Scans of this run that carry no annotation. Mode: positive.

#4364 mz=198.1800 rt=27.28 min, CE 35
mz[67.060]=14; mz[68.971]=12; mz[71.915]=6; mz[82.988]=35; mz[92.955]=11; mz[95.111]=13; mz[96.983]=33; mz[99.911]=12; mz[106.959]=26; mz[109.058]=6; mz[110.934]=45; mz[114.106]=13; mz[120.932]=47; mz[124.025]=6; mz[125.039]=14; mz[142.039]=12; mz[156.976]=43; mz[162.905]=16; mz[170.023]=11; mz[179.992]=100; mz[180.967]=5; mz[188.947]=15

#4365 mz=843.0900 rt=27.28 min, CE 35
mz[599.628]=33; mz[672.025]=100; mz[701.318]=20; mz[768.000]=42; mz[824.159]=46

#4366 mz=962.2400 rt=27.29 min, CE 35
mz[624.574]=11; mz[668.509]=100; mz[774.426]=19

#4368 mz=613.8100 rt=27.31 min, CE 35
mz[456.789]=60; mz[473.116]=33; mz[515.019]=30; mz[515.985]=77; mz[529.391]=100; mz[577.494]=31; mz[581.710]=30; mz[594.962]=51

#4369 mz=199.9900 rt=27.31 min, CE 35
mz[140.041]=6; mz[152.127]=3; mz[154.143]=3; mz[158.882]=100; mz[182.201]=25

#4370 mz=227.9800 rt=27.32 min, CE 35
mz[186.919]=100; mz[209.268]=5; mz[210.069]=11; mz[213.828]=2

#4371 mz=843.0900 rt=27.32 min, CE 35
mz[591.696]=100; mz[627.377]=11; mz[700.779]=67; mz[825.341]=89

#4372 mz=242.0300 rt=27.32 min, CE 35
mz[94.948]=2; mz[111.962]=5; mz[153.023]=16; mz[156.033]=4; mz[162.110]=3; mz[164.093]=3; mz[168.138]=3; mz[169.845]=2; mz[183.103]=5; mz[200.873]=100; mz[210.159]=5; mz[212.264]=2; mz[214.133]=7; mz[219.039]=3; mz[224.152]=34; mz[233.221]=3

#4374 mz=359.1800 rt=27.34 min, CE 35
mz[275.247]=7; mz[305.251]=3; mz[323.202]=21; mz[341.246]=100; mz[349.920]=2

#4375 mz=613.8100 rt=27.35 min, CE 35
mz[239.158]=13; mz[325.350]=16; mz[326.065]=11; mz[432.952]=7; mz[485.411]=12; mz[515.117]=18; mz[516.008]=8; mz[516.828]=11; mz[540.429]=31; mz[549.382]=19; mz[560.389]=17; mz[567.659]=18; mz[570.192]=25; mz[571.003]=19; mz[577.128]=46; mz[577.980]=54; mz[580.834]=80; mz[583.538]=30; mz[595.230]=17; mz[597.073]=91; mz[600.900]=32; mz[604.059]=100

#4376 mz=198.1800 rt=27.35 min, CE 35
mz[71.008]=6; mz[80.888]=7; mz[82.932]=24; mz[85.043]=6; mz[93.067]=6; mz[94.989]=26; mz[96.864]=28; mz[100.017]=15; mz[107.046]=11; mz[110.921]=7; mz[113.956]=14; mz[121.073]=12; mz[128.128]=10; mz[139.077]=7; mz[142.036]=9; mz[148.006]=10; mz[156.121]=12; mz[162.977]=23; mz[169.936]=14; mz[179.926]=100; mz[180.874]=13; mz[188.826]=11

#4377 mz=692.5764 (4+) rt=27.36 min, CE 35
mz[673.522]=3; mz[769.978]=2; mz[784.032]=2; mz[787.218]=3; mz[789.362]=11; mz[806.566]=2; mz[833.197]=2; mz[846.042]=2; mz[851.767]=60; mz[852.608]=5; mz[1826.514]=2; mz[1844.766]=3; mz[1906.389]=2; mz[1916.526]=6; mz[1926.829]=5; mz[1929.326]=5; mz[1931.371]=8; mz[1980.661]=4; mz[1987.416]=4; mz[1989.795]=6; mz[1990.463]=100; mz[1995.985]=26

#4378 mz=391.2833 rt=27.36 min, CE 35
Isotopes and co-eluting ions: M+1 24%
mz[148.982]=100; mz[150.021]=34; mz[167.826]=21; mz[227.776]=17; mz[231.199]=13; mz[241.861]=21; mz[260.190]=27; mz[261.136]=14; mz[261.880]=18; mz[270.975]=17; mz[280.084]=42; mz[311.269]=14; mz[323.824]=12; mz[353.264]=16; mz[359.989]=20; mz[365.062]=14; mz[370.022]=25; mz[374.033]=71; mz[375.160]=27; mz[380.159]=25; mz[383.930]=19; mz[386.266]=45

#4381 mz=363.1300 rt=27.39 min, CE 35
mz[245.127]=3; mz[263.117]=100; mz[264.242]=9; mz[345.208]=22; mz[346.317]=5

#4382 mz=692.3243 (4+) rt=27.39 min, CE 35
mz[674.113]=7; mz[677.046]=3; mz[679.725]=4; mz[680.754]=6; mz[681.687]=4; mz[682.422]=5; mz[770.242]=4; mz[788.999]=21; mz[789.662]=3; mz[832.816]=3; mz[840.216]=5; mz[846.002]=8; mz[851.835]=100; mz[852.785]=4; mz[1823.296]=3; mz[1949.908]=4; mz[1969.335]=4; mz[1974.490]=25; mz[1977.993]=14; mz[1983.082]=20; mz[1991.105]=49; mz[1996.108]=7

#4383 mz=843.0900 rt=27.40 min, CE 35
mz[577.458]=14; mz[815.840]=12; mz[821.130]=100

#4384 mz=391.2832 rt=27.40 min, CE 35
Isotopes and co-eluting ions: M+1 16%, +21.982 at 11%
mz[115.111]=11; mz[148.872]=80; mz[150.142]=16; mz[166.914]=37; mz[261.255]=15; mz[261.857]=21; mz[279.136]=44; mz[280.065]=38; mz[300.025]=13; mz[302.138]=23; mz[332.314]=18; mz[348.321]=23; mz[353.827]=19; mz[356.378]=27; mz[374.095]=100; mz[375.305]=13; mz[377.440]=46; mz[379.056]=37; mz[380.238]=14; mz[380.890]=32; mz[382.230]=44; mz[383.192]=26

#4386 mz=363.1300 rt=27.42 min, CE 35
mz[245.305]=4; mz[263.099]=100; mz[264.066]=11; mz[345.279]=21; mz[346.245]=2; mz[353.759]=3

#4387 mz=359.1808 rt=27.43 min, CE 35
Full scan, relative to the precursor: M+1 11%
mz[275.191]=9; mz[305.010]=3; mz[323.242]=27; mz[341.196]=100

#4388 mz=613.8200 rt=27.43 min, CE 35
mz[379.341]=13; mz[421.060]=11; mz[469.168]=9; mz[477.450]=11; mz[490.911]=18; mz[504.705]=17; mz[515.503]=28; mz[524.327]=10; mz[555.873]=34; mz[558.888]=9; mz[560.169]=17; mz[567.000]=14; mz[576.570]=8; mz[581.134]=33; mz[590.551]=32; mz[591.923]=100; mz[595.317]=61; mz[596.380]=78; mz[597.603]=43; mz[599.976]=69; mz[601.937]=67; mz[603.982]=63

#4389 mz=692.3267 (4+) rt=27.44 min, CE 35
mz[677.222]=4; mz[788.955]=22; mz[845.742]=12; mz[851.819]=100; mz[1747.753]=6; mz[1894.302]=5; mz[1899.894]=6; mz[1908.683]=5; mz[1915.962]=7; mz[1920.851]=26; mz[1927.750]=8; mz[1929.996]=8; mz[1931.928]=5; mz[1944.772]=7; mz[1950.131]=34; mz[1961.494]=9; mz[1972.107]=46; mz[1980.825]=5; mz[1988.908]=11; mz[1992.597]=6; mz[1997.572]=12; mz[1998.943]=12

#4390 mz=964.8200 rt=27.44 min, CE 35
mz[531.444]=44; mz[789.369]=88; mz[900.505]=59; mz[916.189]=100

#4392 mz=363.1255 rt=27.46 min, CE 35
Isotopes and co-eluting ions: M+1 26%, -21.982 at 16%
mz[245.013]=3; mz[263.092]=100; mz[264.081]=6; mz[345.181]=26; mz[346.217]=4; mz[351.265]=3

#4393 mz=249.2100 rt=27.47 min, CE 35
mz[116.844]=8; mz[131.012]=8; mz[153.134]=3; mz[158.818]=9; mz[160.973]=7; mz[164.929]=8; mz[173.103]=100; mz[174.953]=7; mz[191.140]=9; mz[231.112]=59; mz[232.042]=10

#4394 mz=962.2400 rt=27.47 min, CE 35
mz[735.264]=48; mz[768.760]=16; mz[782.045]=19; mz[831.891]=19; mz[883.754]=31; mz[908.163]=100; mz[912.969]=50

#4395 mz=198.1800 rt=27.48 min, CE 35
mz[67.008]=10; mz[78.887]=9; mz[82.998]=29; mz[92.935]=19; mz[94.985]=12; mz[96.988]=28; mz[98.975]=14; mz[99.982]=13; mz[106.935]=13; mz[110.962]=24; mz[112.025]=5; mz[114.057]=19; mz[120.997]=24; mz[124.114]=31; mz[128.085]=23; mz[134.960]=12; mz[154.178]=6; mz[162.805]=10; mz[169.898]=14; mz[179.944]=100; mz[180.866]=12; mz[189.104]=20

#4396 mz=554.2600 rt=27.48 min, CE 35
mz[185.958]=8; mz[209.910]=10; mz[215.065]=12; mz[365.435]=10; mz[384.158]=7; mz[387.854]=19; mz[392.155]=10; mz[432.713]=14; mz[435.481]=22; mz[464.321]=15; mz[472.711]=13; mz[507.934]=8; mz[523.372]=30; mz[531.837]=6; mz[534.253]=9; mz[535.326]=15; mz[536.098]=76; mz[538.977]=12; mz[540.349]=33; mz[542.039]=74; mz[543.943]=12; mz[545.543]=100

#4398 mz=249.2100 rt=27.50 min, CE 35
mz[101.046]=3; mz[114.911]=20; mz[148.937]=5; mz[172.842]=100; mz[174.788]=13; mz[230.954]=30; mz[232.056]=7; mz[243.055]=4

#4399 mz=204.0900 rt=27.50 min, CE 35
mz[59.999]=3; mz[67.966]=2; mz[83.937]=2; mz[84.875]=2; mz[95.882]=6; mz[113.979]=58; mz[125.970]=38; mz[126.961]=7; mz[137.824]=28; mz[143.919]=42; mz[144.964]=18; mz[149.965]=12; mz[155.988]=14; mz[158.150]=6; mz[163.026]=47; mz[167.910]=100; mz[172.801]=3; mz[176.147]=7; mz[181.011]=12; mz[185.972]=40; mz[187.060]=15; mz[194.865]=4

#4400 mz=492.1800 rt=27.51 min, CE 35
mz[260.275]=14; mz[293.031]=3; mz[353.071]=3; mz[362.287]=7; mz[389.231]=22; mz[407.221]=100; mz[430.101]=4; mz[431.710]=5; mz[443.828]=2; mz[448.221]=6; mz[454.085]=2; mz[455.536]=3; mz[463.444]=5; mz[474.023]=16; mz[474.873]=6; mz[479.226]=24; mz[482.887]=5; mz[484.401]=12

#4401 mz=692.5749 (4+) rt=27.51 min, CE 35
mz[683.045]=6; mz[733.683]=5; mz[789.435]=9; mz[845.723]=6; mz[851.721]=40; mz[852.428]=12; mz[875.728]=9; mz[1822.935]=13; mz[1883.339]=10; mz[1900.260]=6; mz[1924.151]=31; mz[1944.255]=20; mz[1963.512]=8; mz[1980.303]=5; mz[1982.507]=12; mz[1985.037]=6; mz[1987.093]=4; mz[1989.753]=100; mz[1990.624]=5; mz[1992.868]=11; mz[1996.618]=30; mz[1999.839]=15

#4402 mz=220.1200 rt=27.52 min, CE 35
mz[116.071]=3; mz[174.070]=8; mz[184.078]=14; mz[202.096]=100

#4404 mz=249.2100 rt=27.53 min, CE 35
mz[114.927]=32; mz[158.943]=5; mz[171.924]=5; mz[172.913]=100; mz[174.845]=10; mz[189.206]=4; mz[191.118]=6; mz[202.980]=5; mz[208.010]=4; mz[212.999]=3; mz[231.136]=25; mz[232.031]=3

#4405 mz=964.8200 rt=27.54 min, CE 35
mz[314.728]=64; mz[775.369]=100; mz[803.030]=27; mz[883.468]=28; mz[918.268]=56; mz[947.420]=23

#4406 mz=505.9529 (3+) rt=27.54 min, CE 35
mz[383.587]=6; mz[457.211]=26; mz[460.556]=22; mz[466.585]=85; mz[467.229]=13; mz[474.826]=4; mz[479.700]=20; mz[485.482]=35; mz[486.325]=8; mz[488.353]=13; mz[494.465]=47; mz[497.388]=5; mz[557.314]=5; mz[578.488]=6; mz[601.588]=6; mz[626.689]=7; mz[635.070]=31; mz[690.432]=17; mz[691.121]=7; mz[699.206]=100; mz[700.057]=5; mz[834.527]=6

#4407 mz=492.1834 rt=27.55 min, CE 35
mz[260.215]=6; mz[278.089]=6; mz[389.121]=14; mz[407.116]=100; mz[433.709]=4; mz[465.143]=4; mz[472.944]=4; mz[473.936]=6; mz[480.925]=6; mz[482.716]=11

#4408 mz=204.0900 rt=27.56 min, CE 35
mz[97.068]=6; mz[113.927]=40; mz[125.841]=19; mz[138.168]=16; mz[143.997]=41; mz[155.838]=8; mz[158.095]=17; mz[162.984]=9; mz[168.022]=89; mz[180.959]=4; mz[186.121]=100

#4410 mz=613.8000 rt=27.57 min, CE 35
mz[195.138]=21; mz[225.113]=14; mz[395.084]=8; mz[421.901]=18; mz[425.423]=11; mz[519.081]=18; mz[528.248]=22; mz[561.061]=12; mz[573.164]=100; mz[594.231]=20; mz[596.380]=76; mz[598.917]=60; mz[603.471]=37

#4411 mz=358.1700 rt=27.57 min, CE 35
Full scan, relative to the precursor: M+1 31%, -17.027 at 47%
mz[147.997]=12; mz[215.156]=12; mz[222.133]=4; mz[255.257]=20; mz[270.182]=9; mz[310.156]=21; mz[316.361]=7; mz[323.171]=100; mz[339.848]=42; mz[340.807]=71

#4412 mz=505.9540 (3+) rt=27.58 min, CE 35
mz[423.787]=10; mz[429.318]=5; mz[454.321]=6; mz[457.118]=10; mz[460.441]=10; mz[466.591]=100; mz[471.461]=5; mz[473.289]=8; mz[477.663]=5; mz[479.901]=19; mz[485.546]=75; mz[488.750]=15; mz[494.501]=47; mz[495.723]=5; mz[596.480]=4; mz[621.559]=5; mz[635.138]=29; mz[683.508]=6; mz[690.538]=9; mz[699.026]=75; mz[699.711]=44; mz[708.043]=4

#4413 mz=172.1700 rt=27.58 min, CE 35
mz[129.069]=27; mz[130.871]=100; mz[131.870]=16; mz[153.848]=63

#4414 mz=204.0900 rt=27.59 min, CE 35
mz[59.909]=3; mz[83.893]=6; mz[85.014]=3; mz[95.954]=14; mz[97.075]=3; mz[113.940]=50; mz[125.920]=28; mz[126.982]=6; mz[137.938]=24; mz[144.047]=67; mz[145.049]=12; mz[150.026]=12; mz[156.103]=10; mz[158.110]=11; mz[161.970]=4; mz[163.019]=49; mz[167.926]=100; mz[176.000]=4; mz[181.082]=10; mz[186.062]=49; mz[186.994]=14

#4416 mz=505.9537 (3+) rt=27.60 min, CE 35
mz[423.864]=5; mz[429.704]=7; mz[454.642]=7; mz[457.264]=12; mz[460.480]=11; mz[466.454]=100; mz[467.193]=14; mz[479.777]=17; mz[485.662]=55; mz[488.209]=7; mz[494.410]=22; mz[495.304]=8; mz[496.479]=9; mz[589.956]=5; mz[620.997]=6; mz[625.567]=5; mz[626.542]=7; mz[634.995]=15; mz[635.745]=13; mz[690.756]=12; mz[699.374]=85; mz[700.175]=9

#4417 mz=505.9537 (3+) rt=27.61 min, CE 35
mz[440.445]=6; mz[456.988]=21; mz[460.131]=10; mz[466.531]=100; mz[467.265]=10; mz[472.729]=10; mz[476.458]=7; mz[479.720]=27; mz[485.427]=27; mz[486.037]=17; mz[487.938]=7; mz[494.425]=70; mz[495.266]=11; mz[578.869]=13; mz[635.101]=19; mz[635.909]=13; mz[637.523]=7; mz[690.308]=15; mz[691.439]=6; mz[698.942]=53; mz[699.592]=63; mz[700.546]=11

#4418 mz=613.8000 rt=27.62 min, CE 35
mz[271.101]=5; mz[312.945]=6; mz[440.288]=4; mz[452.006]=16; mz[465.965]=6; mz[467.414]=17; mz[497.283]=5; mz[505.858]=14; mz[515.052]=4; mz[525.854]=17; mz[543.193]=28; mz[550.456]=11; mz[558.874]=3; mz[568.817]=14; mz[595.435]=10; mz[596.676]=41; mz[604.719]=100

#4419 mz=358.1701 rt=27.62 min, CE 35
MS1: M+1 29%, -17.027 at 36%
mz[183.922]=8; mz[187.237]=3; mz[224.182]=3; mz[228.901]=6; mz[242.237]=7; mz[250.006]=3; mz[294.000]=5; mz[323.176]=77; mz[326.982]=17; mz[335.399]=8; mz[341.212]=100; mz[352.076]=61

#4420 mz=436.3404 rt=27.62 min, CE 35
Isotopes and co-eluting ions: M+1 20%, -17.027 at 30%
mz[149.099]=3; mz[185.109]=3; mz[198.827]=7; mz[231.277]=3; mz[240.240]=10; mz[266.062]=4; mz[279.029]=4; mz[289.115]=27; mz[313.202]=5; mz[321.978]=4; mz[332.279]=3; mz[337.140]=10; mz[363.286]=10; mz[368.776]=3; mz[377.090]=3; mz[383.141]=6; mz[390.403]=21; mz[391.101]=100; mz[406.493]=18; mz[418.150]=15; mz[419.307]=12; mz[427.081]=6

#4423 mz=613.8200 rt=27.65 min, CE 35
mz[490.406]=27; mz[512.200]=29; mz[532.460]=28; mz[541.978]=22; mz[551.789]=45; mz[558.918]=31; mz[568.631]=41; mz[572.701]=62; mz[577.854]=45; mz[581.436]=57; mz[583.510]=35; mz[585.277]=23; mz[586.090]=28; mz[589.336]=30; mz[593.107]=34; mz[594.961]=100; mz[596.551]=77; mz[597.528]=30; mz[598.657]=80; mz[599.904]=47; mz[601.491]=19; mz[605.032]=25

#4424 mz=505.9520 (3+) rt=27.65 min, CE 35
mz[379.955]=6; mz[386.027]=10; mz[441.832]=6; mz[451.946]=19; mz[461.384]=10; mz[466.600]=34; mz[479.970]=31; mz[485.353]=29; mz[488.386]=27; mz[494.687]=70; mz[499.975]=5; mz[573.460]=5; mz[578.075]=11; mz[583.113]=7; mz[629.499]=7; mz[635.409]=16; mz[636.100]=6; mz[641.072]=7; mz[682.655]=5; mz[691.028]=14; mz[696.426]=8; mz[699.313]=100

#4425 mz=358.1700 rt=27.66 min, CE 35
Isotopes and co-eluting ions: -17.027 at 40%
mz[146.946]=8; mz[199.224]=17; mz[211.236]=9; mz[234.902]=17; mz[242.984]=25; mz[260.250]=5; mz[267.966]=9; mz[271.079]=15; mz[277.017]=7; mz[284.276]=31; mz[294.081]=11; mz[302.757]=5; mz[314.161]=25; mz[323.072]=37; mz[325.277]=17; mz[326.846]=8; mz[328.224]=14; mz[333.388]=18; mz[340.229]=26; mz[341.082]=100; mz[343.352]=63; mz[349.074]=6

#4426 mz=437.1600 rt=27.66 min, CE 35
mz[188.993]=18; mz[245.236]=19; mz[277.901]=9; mz[289.125]=79; mz[290.155]=13; mz[305.999]=16; mz[337.305]=45; mz[339.187]=19; mz[363.141]=28; mz[391.036]=100; mz[391.850]=24; mz[393.251]=16; mz[407.297]=51; mz[408.135]=26; mz[409.181]=24; mz[413.734]=9; mz[417.384]=13; mz[419.081]=90; mz[420.352]=11; mz[422.418]=16; mz[426.165]=13; mz[427.811]=18

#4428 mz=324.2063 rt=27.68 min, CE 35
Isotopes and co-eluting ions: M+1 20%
mz[212.124]=3; mz[268.169]=100

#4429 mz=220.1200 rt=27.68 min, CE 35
mz[89.943]=24; mz[173.003]=2; mz[173.975]=4; mz[180.151]=4; mz[183.988]=32; mz[202.075]=100

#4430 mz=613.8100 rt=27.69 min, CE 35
mz[450.773]=14; mz[458.938]=9; mz[495.122]=26; mz[531.898]=41; mz[548.116]=10; mz[549.046]=33; mz[557.206]=15; mz[558.850]=11; mz[565.635]=12; mz[570.194]=12; mz[571.580]=8; mz[578.757]=28; mz[583.221]=22; mz[584.261]=28; mz[587.056]=75; mz[593.597]=65; mz[595.203]=24; mz[596.217]=30; mz[598.368]=24; mz[602.409]=100; mz[604.743]=22; mz[605.802]=70

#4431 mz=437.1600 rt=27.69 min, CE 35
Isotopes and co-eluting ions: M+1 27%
mz[171.120]=7; mz[245.010]=12; mz[271.031]=5; mz[274.907]=4; mz[289.262]=48; mz[305.350]=5; mz[321.763]=4; mz[325.021]=4; mz[337.144]=14; mz[339.095]=10; mz[363.113]=23; mz[365.348]=3; mz[391.109]=100; mz[392.086]=30; mz[392.881]=9; mz[400.106]=6; mz[418.274]=8; mz[419.306]=24; mz[420.207]=32; mz[423.434]=9; mz[428.262]=17; mz[431.056]=4

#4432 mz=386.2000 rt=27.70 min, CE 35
mz[263.924]=2; mz[265.107]=7; mz[287.150]=17; mz[323.130]=100; mz[340.800]=6; mz[348.040]=2; mz[348.848]=3; mz[350.031]=2; mz[368.059]=6; mz[376.726]=6; mz[378.930]=4; mz[379.727]=4

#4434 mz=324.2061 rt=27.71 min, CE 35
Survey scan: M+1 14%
mz[212.047]=2; mz[268.141]=100

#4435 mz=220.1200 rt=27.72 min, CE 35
mz[89.943]=24; mz[155.976]=3; mz[184.036]=23; mz[202.106]=100

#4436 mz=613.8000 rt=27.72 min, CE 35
mz[275.253]=18; mz[399.271]=13; mz[448.245]=13; mz[480.382]=11; mz[491.835]=16; mz[507.327]=13; mz[522.978]=17; mz[535.873]=10; mz[545.905]=51; mz[555.679]=12; mz[556.351]=17; mz[557.210]=15; mz[559.248]=23; mz[560.478]=12; mz[563.138]=12; mz[567.180]=33; mz[576.464]=100; mz[577.200]=11; mz[595.370]=98; mz[596.076]=45; mz[602.151]=59; mz[605.532]=13

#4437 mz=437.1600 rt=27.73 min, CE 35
mz[189.093]=12; mz[244.999]=21; mz[275.122]=22; mz[289.135]=80; mz[293.194]=9; mz[307.177]=10; mz[337.172]=60; mz[338.372]=23; mz[355.797]=10; mz[363.317]=28; mz[364.278]=19; mz[376.815]=12; mz[381.142]=14; mz[391.069]=100; mz[392.144]=61; mz[398.276]=22; mz[400.347]=21; mz[401.303]=12; mz[408.674]=13; mz[418.204]=17; mz[419.241]=23; mz[426.674]=11

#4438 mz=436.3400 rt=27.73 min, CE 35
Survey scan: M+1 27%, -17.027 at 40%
mz[217.247]=3; mz[245.083]=10; mz[257.935]=5; mz[279.285]=4; mz[289.209]=75; mz[292.255]=3; mz[334.209]=5; mz[337.307]=39; mz[348.393]=4; mz[363.208]=41; mz[377.349]=3; mz[387.777]=10; mz[389.994]=6; mz[391.070]=100; mz[392.091]=5; mz[400.236]=6; mz[403.944]=16; mz[406.430]=9; mz[412.336]=8; mz[419.374]=18; mz[425.192]=17; mz[426.712]=12

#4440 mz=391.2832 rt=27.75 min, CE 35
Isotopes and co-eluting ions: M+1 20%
mz[149.011]=46; mz[149.930]=66; mz[160.152]=8; mz[200.814]=5; mz[231.069]=7; mz[272.285]=8; mz[278.863]=11; mz[279.900]=55; mz[319.948]=8; mz[323.715]=9; mz[331.997]=27; mz[342.953]=5; mz[346.874]=32; mz[350.408]=5; mz[355.355]=36; mz[356.178]=21; mz[360.131]=7; mz[374.198]=100; mz[375.263]=6; mz[381.366]=25; mz[383.221]=40; mz[385.106]=33

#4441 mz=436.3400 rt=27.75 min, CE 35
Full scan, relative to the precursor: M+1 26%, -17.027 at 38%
mz[238.286]=8; mz[245.192]=4; mz[289.171]=25; mz[321.920]=5; mz[337.320]=14; mz[351.289]=11; mz[363.119]=16; mz[364.127]=4; mz[369.135]=3; mz[376.333]=4; mz[383.011]=4; mz[391.176]=100; mz[400.303]=18; mz[405.072]=15; mz[418.227]=10; mz[419.252]=13; mz[422.312]=12; mz[424.069]=20; mz[426.428]=23; mz[427.460]=4; mz[428.394]=23; mz[430.251]=7

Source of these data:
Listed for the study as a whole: food metagenome, blank sample
MS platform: LTQ-FT (Thermo Fisher Scientific)
This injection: food: Bread; organism: food metagenome
Project: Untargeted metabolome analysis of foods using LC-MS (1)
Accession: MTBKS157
